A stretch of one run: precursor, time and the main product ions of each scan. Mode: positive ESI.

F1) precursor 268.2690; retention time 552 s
+++ [>40%] | 86.0987	268.2654
+ [<10%] | 87.1010	95.0870	112.0775	119.0909	156.1379

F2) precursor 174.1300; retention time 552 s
+++ [>40%] | 91.0567	117.0605	130.0677	144.0837	158.0993
++ [10-40%] | 77.0412	106.0680	115.0563	118.0683	131.0742	132.0839	143.0757	145.0892
+ [<10%] | 159.1055

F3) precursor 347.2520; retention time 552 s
+++ [>40%] | 174.1313
++ [10-40%] | 132.0837	144.0843	158.0994	175.1342
+ [<10%] | 117.0602	118.0671	145.0922	159.1055	347.2521

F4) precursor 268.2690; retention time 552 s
+++ [>40%] | 86.0983	268.2688
++ [10-40%] | 87.1025	143.0891	158.1019
+ [<10%] | 69.0720	95.0897	126.0927	141.0652	142.1258	144.0834	147.1168	156.1553	210.1089

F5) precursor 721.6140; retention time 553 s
+++ [>40%] | 116.0735	140.1098	185.1322	352.2893	439.3580
++ [10-40%] | 203.1429	421.3476	440.3619	457.3684	721.6194
+ [<10%] | 186.1333	353.2939	403.3377	458.3745

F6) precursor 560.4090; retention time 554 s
+++ [>40%] | 387.2837
++ [10-40%] | 214.1624	371.2517	372.2576	388.2873	544.3744
+ [<10%] | 199.1390	357.2364	545.3776

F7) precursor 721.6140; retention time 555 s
+++ [>40%] | 116.0731	140.1102	185.1314	352.2885	439.3584
++ [10-40%] | 203.1422	421.3451	440.3593	457.3669	721.6088
+ [<10%] | 141.1115	186.1332	353.2901	458.3716

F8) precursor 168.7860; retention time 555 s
+++ [>40%] | 91.0562	115.0559	127.0578	128.0628	130.0691	142.0707	143.0739	144.0844	154.0666	157.0930	167.0771
++ [10-40%] | 117.0579	129.0677	156.0841

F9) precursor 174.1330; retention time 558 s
+++ [>40%] | 117.0610	130.0677	144.0838	158.0993
++ [10-40%] | 91.0569	106.0682	115.0570	118.0674	131.0742	132.0835	143.0760	145.0880
+ [<10%] | 77.0411	159.1047

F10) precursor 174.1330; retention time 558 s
+++ [>40%] | 91.0568	117.0606	130.0682	144.0836	158.0993
++ [10-40%] | 77.0405	106.0681	115.0568	118.0680	131.0747	132.0836	143.0760	145.0887	159.1058

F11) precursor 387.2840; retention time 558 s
+++ [>40%] | 199.1389	357.2367	371.2526
++ [10-40%] | 184.1155	198.1314	200.1420	214.1630	329.2054	341.2058	342.2125	356.2307	358.2405	372.2580	387.2836

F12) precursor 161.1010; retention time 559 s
+++ [>40%] | 77.0405	89.0401	90.0500	91.0572	103.0585	105.0738	115.0572	117.0731	118.0784
++ [10-40%] | 79.0559	89.0487	116.0597	118.0438	119.0828

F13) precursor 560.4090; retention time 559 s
+++ [>40%] | 387.2835
++ [10-40%] | 214.1626	371.2525	372.2589	388.2867
+ [<10%] | 199.1387	357.2363	544.3749	545.3793

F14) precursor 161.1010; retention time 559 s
+++ [>40%] | 89.0413	90.0486	91.0571	103.0564	115.0568	117.0729	118.0806
++ [10-40%] | 77.0420	79.0546	105.0749	116.0619	118.0432	146.0776
+ [<10%] | 104.0634

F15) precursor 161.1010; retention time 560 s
+++ [>40%] | 77.0414	89.0416	90.0483	91.0574
++ [10-40%] | 102.0490	103.0568	105.0727	115.0562	117.0737	118.0456	118.0808	133.0666
+ [<10%] | 79.0576	92.0285

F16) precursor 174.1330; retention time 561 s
+++ [>40%] | 117.0600	130.0677	144.0837
++ [10-40%] | 91.0568	106.0699	115.0536	118.0674	128.0581	131.0729	132.0833	143.0753	145.0897	158.0998	159.1056

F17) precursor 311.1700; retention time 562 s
+++ [>40%] | 135.0471	161.0991
++ [10-40%] | 118.0804	146.0755	162.1028
+ [<10%] | 117.0724	133.1043	136.0502

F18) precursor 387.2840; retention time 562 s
+++ [>40%] | 199.1389	357.2362
++ [10-40%] | 184.1147	198.1303	214.1624	341.2057	342.2127	356.2309	358.2413	371.2523	372.2569	387.2852
+ [<10%] | 200.1444	329.2059

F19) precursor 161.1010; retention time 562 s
+++ [>40%] | 89.0415	90.0484	118.0436
++ [10-40%] | 77.0412	91.0560	92.0257	103.0567	133.0674
+ [<10%] | 74.0171	79.0580	102.0473	119.0491

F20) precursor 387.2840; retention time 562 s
+++ [>40%] | 199.1386	357.2367
++ [10-40%] | 184.1146	198.1324	200.1413	214.1615	341.2059	342.2113	356.2325	358.2384	371.2520	372.2586	387.2852
+ [<10%] | 355.2197

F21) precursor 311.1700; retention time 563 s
+++ [>40%] | 135.0470	161.0988
++ [10-40%] | 118.0803	146.0749
+ [<10%] | 117.0732	162.1022

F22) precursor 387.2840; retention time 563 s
+++ [>40%] | 199.1392	214.1633	357.2370	387.2840
++ [10-40%] | 184.1154	198.1310	342.2111	356.2244	358.2374	371.2526	372.2558
+ [<10%] | 215.1661	329.2076	341.2055

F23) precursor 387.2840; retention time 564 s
+++ [>40%] | 199.1383	214.1633	357.2355	387.2831
++ [10-40%] | 184.1152	198.1311	341.2057	342.2113	356.2286	358.2434	371.2520	372.2551
+ [<10%] | 329.2038	355.2251

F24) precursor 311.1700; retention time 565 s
+++ [>40%] | 135.0471	161.0995
++ [10-40%] | 118.0801	146.0756
+ [<10%] | 91.0558	105.0730	107.0518	133.1042	136.0508	162.1032

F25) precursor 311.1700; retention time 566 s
+++ [>40%] | 135.0467	161.0992
++ [10-40%] | 146.0757
+ [<10%] | 77.0411	91.0565	92.0294	105.0730	107.0529	118.0808	133.1047	136.0509	162.1034

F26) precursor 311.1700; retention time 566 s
+++ [>40%] | 135.0467	161.0993
++ [10-40%] | 118.0796	146.0751
+ [<10%] | 77.0412	91.0565	105.0729	107.0515	133.1049	136.0506	162.1029

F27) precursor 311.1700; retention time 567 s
+++ [>40%] | 135.0464	161.0994
++ [10-40%] | 105.0725	107.0512	118.0806	146.0753
+ [<10%] | 77.0415	91.0579	92.0295	133.1028	136.0509	162.1030

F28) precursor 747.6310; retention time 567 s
+++ [>40%] | 116.0728	140.1098	185.1307	203.1421	378.3052	465.3753
++ [10-40%] | 447.3569	466.3755	483.3863	747.6348
+ [<10%] | 70.0679	229.1198	379.3066	396.3132

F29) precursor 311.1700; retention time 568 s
+++ [>40%] | 135.0473	161.0995
++ [10-40%] | 105.0720	118.0809	146.0764
+ [<10%] | 77.0404	91.0562	107.0528	136.0509	162.1037

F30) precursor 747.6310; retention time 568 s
+++ [>40%] | 116.0745	140.1096	185.1317	378.3036	465.3732
++ [10-40%] | 203.1426	447.3611	466.3788	483.3854	484.3853	747.6266
+ [<10%] | 186.1342	229.1236	387.2877

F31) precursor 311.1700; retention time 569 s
+++ [>40%] | 135.0465	161.0993
++ [10-40%] | 105.0743	146.0752
+ [<10%] | 77.0405	91.0559	107.0520	117.0719	118.0799	133.1033	162.1010

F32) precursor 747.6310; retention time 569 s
+++ [>40%] | 116.0728	140.1108	185.1305	203.1432	378.3064	465.3767
++ [10-40%] | 229.1209	379.3059	387.2833	447.3642	466.3732	483.3852	747.6398
+ [<10%] | 484.3982

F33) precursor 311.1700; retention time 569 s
+++ [>40%] | 135.0469	161.0992
++ [10-40%] | 146.0755	162.1029
+ [<10%] | 77.0405	91.0571	105.0688	107.0517	118.0805	133.1031

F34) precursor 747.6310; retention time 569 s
+++ [>40%] | 116.0725	140.1094	185.1312	203.1404	378.3052	465.3706	483.3857
++ [10-40%] | 186.1311	229.1254	387.2793	447.3722	466.3833	484.3932	747.6238

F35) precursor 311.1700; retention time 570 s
+++ [>40%] | 135.0467	161.0994
++ [10-40%] | 91.0571	105.0741	118.0816	146.0750
+ [<10%] | 77.0426	107.0516	117.0722	136.0474	162.1016

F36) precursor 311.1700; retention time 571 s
+++ [>40%] | 135.0471	161.0988
++ [10-40%] | 77.0431	105.0724	107.0525	118.0817	146.0747	162.1043
+ [<10%] | 91.0554	95.0887	136.0492

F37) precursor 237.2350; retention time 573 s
+++ [>40%] | 69.0465
++ [10-40%] | 117.0628
+ [<10%] | 70.0661	77.0436	90.0438	97.1042	111.1191	119.0888	131.0668	143.0765	153.0791	173.1180	226.0242	233.1143

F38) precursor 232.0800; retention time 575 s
+++ [>40%] | 176.0653	177.0699	203.0765
++ [10-40%] | 151.0570	202.0687	204.0830	232.0798
+ [<10%] | 150.0488	152.0622	175.0571	178.0736	201.0619

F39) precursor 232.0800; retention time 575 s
+++ [>40%] | 151.0570	176.0649	177.0694	203.0762
++ [10-40%] | 202.0683	204.0821	232.0790
+ [<10%] | 150.0491	152.0624	175.0571	178.0737	201.0594

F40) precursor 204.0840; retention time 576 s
+++ [>40%] | 176.0646	177.0684	204.0834
++ [10-40%] | 150.0498	151.0569	152.0636	175.0570	178.0773	201.0614	202.0679

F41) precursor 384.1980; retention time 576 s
+++ [>40%] | 199.1402	214.1658	357.2333
++ [10-40%] | 121.1010	145.0864	158.1017	198.1311	210.0861	211.0983	341.2206	342.2096	355.2283	371.2522	372.2586

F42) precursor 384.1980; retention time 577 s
+++ [>40%] | 199.1376	214.1639	357.2343
++ [10-40%] | 88.0255	157.0934	184.1169	198.1338	341.2065	371.2521
+ [<10%] | 147.1178	159.1040	331.2345	342.1942	369.2428

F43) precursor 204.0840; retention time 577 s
+++ [>40%] | 176.0649	177.0686	204.0834
++ [10-40%] | 150.0493	151.0567	152.0628	175.0567	178.0766	201.0611	202.0680

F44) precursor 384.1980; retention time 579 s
+++ [>40%] | 198.1329	199.1403	214.1654	342.2118	357.2379	371.2474
++ [10-40%] | 158.1072	159.1042	184.1067	212.1591	216.1873	259.9997	329.2025	341.2040

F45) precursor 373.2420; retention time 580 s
+++ [>40%] | 373.2407
++ [10-40%] | 91.0582	106.0878	229.1256
+ [<10%] | 88.0783	90.0820	107.0804	107.0936	130.0665	158.0954	175.1432	208.1037	311.2983	355.3433

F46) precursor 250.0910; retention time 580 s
+++ [>40%] | 176.0651	177.0711	203.0766	204.0833
++ [10-40%] | 77.0412	105.0363	151.0570	178.0785	202.0682	232.0797
+ [<10%] | 104.0521	152.0624	205.0875

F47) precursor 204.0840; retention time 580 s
+++ [>40%] | 176.0649	177.0677	204.0837
++ [10-40%] | 150.0500	151.0564	152.0631	175.0552	178.0769	201.0604	202.0688

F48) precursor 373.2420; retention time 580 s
+++ [>40%] | 373.2392
++ [10-40%] | 91.0574	106.0893	229.1227
+ [<10%] | 88.0773	120.0799	128.0698	165.1142	189.0966	194.1482	230.1316	311.3010	334.2356	358.2442

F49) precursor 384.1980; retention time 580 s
+++ [>40%] | 198.1291	199.1409	214.1621	356.2209	357.2353	371.2529
++ [10-40%] | 122.1080	157.0906	158.0986	202.0407	253.1916	331.1874	341.2160	355.2289

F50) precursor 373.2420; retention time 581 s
+++ [>40%] | 373.2371
++ [10-40%] | 229.1210
+ [<10%] | 132.0964	158.1047	174.1132	184.1160	192.0563	230.1293	231.1160	272.3015	311.2996	320.2319	354.3384	357.2306

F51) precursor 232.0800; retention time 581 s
+++ [>40%] | 176.0651	203.0762
++ [10-40%] | 151.0571	177.0701	202.0677	204.0833	232.0805
+ [<10%] | 150.0505	152.0623	175.0564	178.0743	201.0574

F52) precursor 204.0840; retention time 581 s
+++ [>40%] | 176.0643	177.0679	204.0838
++ [10-40%] | 150.0515	151.0557	152.0633	175.0570	178.0783	201.0603	202.0673

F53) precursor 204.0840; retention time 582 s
+++ [>40%] | 176.0644	177.0677	204.0832
++ [10-40%] | 150.0483	151.0581	152.0645	175.0592	178.0804	201.0653	202.0677
+ [<10%] | 128.0520	149.0408	178.0581

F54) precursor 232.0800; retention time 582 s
+++ [>40%] | 176.0648	203.0765
++ [10-40%] | 151.0571	177.0702	202.0687	204.0826	232.0811
+ [<10%] | 126.0353	150.0511	152.0623	175.0556	178.0708	201.0601

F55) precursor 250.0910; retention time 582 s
+++ [>40%] | 176.0654	177.0703	203.0767	204.0835
++ [10-40%] | 105.0362	151.0571	178.0784	202.0673	232.0806
+ [<10%] | 77.0418	104.0539	152.0630	205.0870

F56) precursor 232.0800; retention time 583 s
+++ [>40%] | 176.0648	203.0767
++ [10-40%] | 151.0567	177.0711	202.0680	204.0830	232.0808
+ [<10%] | 152.0636	175.0563	178.0781

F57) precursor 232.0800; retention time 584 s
+++ [>40%] | 151.0568	176.0654	203.0778
++ [10-40%] | 177.0697	204.0814	232.0802
+ [<10%] | 110.0736	126.0365	150.0469	152.0644	175.0567	178.0766	201.0625	202.0697

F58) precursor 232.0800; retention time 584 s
+++ [>40%] | 176.0645	177.0701	203.0759
++ [10-40%] | 151.0574	204.0837	232.0819
+ [<10%] | 77.0413	126.0382	150.0483	152.0598	175.0579	178.0775	202.0660

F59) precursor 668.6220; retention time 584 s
+++ [>40%] | 283.2669	311.2982
++ [10-40%] | 284.2712	312.3016

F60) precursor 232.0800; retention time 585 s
+++ [>40%] | 176.0640	203.0775
++ [10-40%] | 151.0578	177.0699	202.0677	204.0843	232.0812
+ [<10%] | 77.0405	126.0357	150.0479	175.0579	178.0820	201.0649	205.0882

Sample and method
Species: Bacillus velezensis and Burkholderia glumae
Mass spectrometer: Xevo G2 Q-Tof
Preparation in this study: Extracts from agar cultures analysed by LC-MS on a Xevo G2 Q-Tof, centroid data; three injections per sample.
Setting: co-culture zone, pathogen side
Treatment: co-culture with B. glumae
Project: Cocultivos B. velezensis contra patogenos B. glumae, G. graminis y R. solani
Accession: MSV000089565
